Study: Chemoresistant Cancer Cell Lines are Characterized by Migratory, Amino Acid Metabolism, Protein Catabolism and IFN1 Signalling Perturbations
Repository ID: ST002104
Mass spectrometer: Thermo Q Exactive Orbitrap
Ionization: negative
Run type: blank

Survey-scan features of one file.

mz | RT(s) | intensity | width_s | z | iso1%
260.8921 | 1320 | 9.9e4 | 115 | - | -
94.9928 | 1322 | 1.5e5 | 14 | - | -
90.9712 | 1324 | 4.2e5 | 23 | - | -
158.9439 | 1325 | 2.4e5 | 172 | - | -
176.8934 | 1327 | 2.0e5 | 288 | - | -
176.9016 | 1328 | 9.8e4 | 166 | - | -
191.0195 | 1329 | 3.6e5 | 180 | - | -
178.8903 | 1329 | 1.2e5 | 284 | - | -
105.9357 | 1330 | 6.9e5 | 6 | - | -
94.9928 | 1330 | 1.7e5 | 8 | - | -
152.9269 | 1334 | 1.6e5 | 239 | - | -
216.9280 | 1335 | 2.1e5 | 116 | - | -
105.9357 | 1337 | 7.3e5 | 21 | - | -
89.0242 | 1338 | 4.7e5 | 5 | - | -
180.9517 | 1338 | 1.6e5 | 189 | - | -
118.9513 | 1338 | 1.5e5 | 175 | - | -
192.9196 | 1338 | 1.5e5 | 189 | - | -
136.9619 | 1338 | 1.3e5 | 139 | - | -
238.9102 | 1338 | 1.2e5 | 93 | - | -
174.9468 | 1339 | 1.7e5 | 115 | - | -
175.0610 | 1341 | 9.6e4 | 53 | - | -
95.9800 | 1342 | 9.8e4 | 58 | - | -
94.9928 | 1347 | 2.2e5 | 22 | - | -
194.9459 | 1348 | 2.0e5 | 120 | - | -
89.0243 | 1353 | 4.7e5 | 17 | - | -
105.9357 | 1356 | 6.6e5 | 6 | - | -
100.9854 | 1365 | 8.2e5 | 24 | - | -
105.9357 | 1367 | 6.7e5 | 62 | - | -
89.0242 | 1371 | 5.3e5 | 10 | - | -
94.9928 | 1371 | 2.7e5 | 15 | - | -
90.9712 | 1374 | 3.5e5 | 8 | - | -
96.9600 | 1379 | 9.5e4 | 23 | - | -
94.9928 | 1382 | 3.2e5 | 9 | - | -
96.9354 | 1385 | 4.5e5 | 96 | - | -
95.9800 | 1389 | 1.0e5 | 30 | - | -
89.0243 | 1393 | 5.3e5 | 18 | - | -
94.9928 | 1393 | 3.2e5 | 7 | - | -
89.0244 | 1396 | 4.9e5 | 4 | - | -
89.0242 | 1399 | 5.1e5 | 6 | - | -
94.9928 | 1401 | 3.7e5 | 4 | - | -
156.9081 | 1403 | 9.3e4 | 26 | - | -
96.9600 | 1408 | 9.5e4 | 49 | - | -
89.0242 | 1410 | 5.2e5 | 9 | - | -
202.1528 | 1412 | 1.1e5 | 364 | - | -
89.0243 | 1417 | 4.9e5 | 7 | - | -
314.6943 | 1418 | 9.4e4 | 108 | - | -
89.0242 | 1422 | 5.2e5 | 9 | - | -
100.9854 | 1424 | 7.5e5 | 17 | - | -
105.9357 | 1432 | 5.8e5 | 18 | - | -
100.9854 | 1441 | 7.1e5 | 36 | - | -
328.6643 | 1444 | 2.3e5 | 149 | - | -
89.0246 | 1447 | 4.8e5 | 6 | - | -
98.9336 | 1447 | 1.6e5 | 8 | - | -
90.9712 | 1449 | 3.5e5 | 10 | - | -
89.0242 | 1453 | 5.9e5 | 15 | - | -
336.6546 | 1457 | 1.7e5 | 145 | - | -
332.6595 | 1458 | 6.8e5 | 152 | - | -
330.6619 | 1458 | 6.0e5 | 183 | - | -
334.6571 | 1458 | 4.2e5 | 182 | - | -
90.9711 | 1459 | 3.7e5 | 13 | - | -
105.9357 | 1468 | 5.2e5 | 11 | - | -
89.0242 | 1473 | 6.0e5 | 23 | - | -
100.9854 | 1477 | 6.7e5 | 16 | - | -
90.9711 | 1486 | 3.8e5 | 14 | - | -
96.9354 | 1487 | 3.0e5 | 43 | - | -
100.9854 | 1490 | 6.2e5 | 45 | - | -
105.9357 | 1490 | 4.9e5 | 19 | - | -
89.0242 | 1492 | 6.1e5 | 13 | - | -
90.9711 | 1493 | 4.0e5 | 12 | - | -
91.0399 | 1499 | 1.2e5 | 256 | - | -
89.0242 | 1505 | 5.9e5 | 14 | - | -
94.9928 | 1506 | 5.6e5 | 184 | - | -
96.9353 | 1515 | 2.8e5 | 14 | - | -
90.9711 | 1519 | 3.6e5 | 13 | - | -
105.9357 | 1531 | 4.7e5 | 8 | - | -
105.9357 | 1537 | 4.8e5 | 13 | - | -
100.9854 | 1544 | 6.1e5 | 26 | - | -
89.0242 | 1544 | 6.0e5 | 22 | - | -
118.9334 | 1554 | 6.7e5 | 396 | - | -
201.1494 | 1556 | 7.3e5 | 608 | - | -
105.9357 | 1558 | 4.5e5 | 15 | - | -
90.9711 | 1558 | 4.1e5 | 36 | - | -
96.9271 | 1562 | 1.2e5 | 187 | - | -
100.9854 | 1563 | 6.3e5 | 44 | - | -
90.9712 | 1564 | 4.2e5 | 60 | - | -
89.0242 | 1566 | 5.7e5 | 12 | - | -
141.9156 | 1571 | 9.1e4 | 121 | - | -
134.9610 | 1574 | 1.3e5 | 388 | - | -
89.0245 | 1585 | 5.8e5 | 4 | - | -
105.9357 | 1586 | 4.6e5 | 27 | - | -
188.9058 | 1590 | 1.1e5 | 119 | - | -
105.9357 | 1591 | 5.1e5 | 13 | - | -
89.0242 | 1595 | 5.8e5 | 20 | - | -
89.0243 | 1605 | 5.7e5 | 16 | - | -
139.9174 | 1607 | 1.8e5 | 143 | - | -
89.0242 | 1619 | 6.0e5 | 11 | - | -
138.8599 | 1619 | 3.1e5 | 8 | - | -
176.9011 | 1619 | 9.5e4 | 9 | - | -
154.9471 | 1620 | 7.4e5 | 7 | - | -
227.7932 | 1620 | 7.1e5 | 8 | - | -
